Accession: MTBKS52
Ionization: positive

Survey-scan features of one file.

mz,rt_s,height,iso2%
193.933,84,8.1e0,-
104.053,85,3.8e1,-
130.966,85,2.1e1,-
417.936,86,1.1e1,-
286.959,86,9.8e0,-
209.956,86,6.8e0,-
186.966,86,9.1e0,-
114.966,87,1.3e1,-
329.929,87,1.1e1,-
308.089,88,1.4e1,-
443.967,88,2.8e1,-
123.007,89,2.1e1,-
104.109,89,2.0e1,-
115.035,89,1.4e1,-
171.027,89,7.1e0,-
227.023,89,3.6e1,-
439.988,90,2.9e1,-
147.028,90,2.9e1,-
111.009,90,5.1e1,-
201.956,90,3.7e1,-
187.110,90,2.4e1,-
175.028,90,2.3e1,-
682.882,90,7.1e0,-
229.156,91,5.6e1,-
348.072,91,2.9e1,-
291.959,91,2.0e1,-
175.106,91,1.9e1,-
381.070,92,1.4e1,-
188.093,92,1.9e1,-
277.035,92,1.6e1,-
116.065,93,9.5e0,-
113.966,94,3.5e1,-
130.967,94,2.9e1,-
102.093,94,1.5e1,-
360.137,94,9.1e0,-
115.968,94,7.5e0,-
143.025,94,6.0e0,-
158.962,95,3.8e1,-
152.070,95,7.1e0,-
139.020,96,9.1e0,-
130.048,97,3.3e1,-
118.942,97,6.1e0,-
326.961,97,8.1e0,-
157.025,97,7.1e0,-
228.969,98,3.9e1,-
129.019,98,1.7e1,-
135.945,98,9.1e0,-
102.014,99,6.1e0,-
130.008,99,6.1e0,-
142.957,100,6.6e0,-
166.058,101,3.4e1,-
143.957,101,1.7e1,-
159.961,101,1.0e1,-
139.960,101,6.9e0,-
128.953,102,3.3e1,-
186.955,102,1.7e1,-
121.067,102,1.6e1,-
102.097,102,1.0e1,-
259.961,103,6.1e0,-
322.080,104,5.8e1,-
127.040,104,7.1e0,-
124.050,104,2.5e1,-
121.062,105,1.5e1,-
158.007,105,1.3e1,-
322.584,105,2.3e1,-
130.006,106,7.7e0,-
118.949,106,1.1e1,-
111.027,106,7.1e0,-
223.063,107,6.1e0,-
117.937,109,1.2e1,-
696.066,109,1.2e1,-
643.168,110,5.2e1,-
333.146,110,2.3e1,-
130.967,110,2.7e1,-
158.002,110,1.4e1,-
148.057,110,1.0e1,-
128.951,111,2.9e1,-
158.963,112,5.1e1,-
229.155,113,4.6e1,-
242.561,113,7.5e0,-
217.956,113,3.1e1,-
137.084,113,1.4e1,-
167.053,113,9.1e0,-
298.567,114,3.1e1,-
241.155,115,3.3e1,-
142.052,116,2.1e1,-
158.001,117,1.7e1,-
102.089,117,1.1e1,-
118.088,117,8.1e0,-
169.012,117,2.1e1,-
260.156,119,3.5e1,-
128.954,119,2.2e1,-
115.968,119,6.1e0,-
141.962,120,5.2e1,-
270.117,120,4.1e1,-
229.150,120,1.8e1,-
139.964,120,7.1e0,-
128.951,121,3.2e1,-
322.080,121,1.0e1,-
130.007,121,9.0e0,-
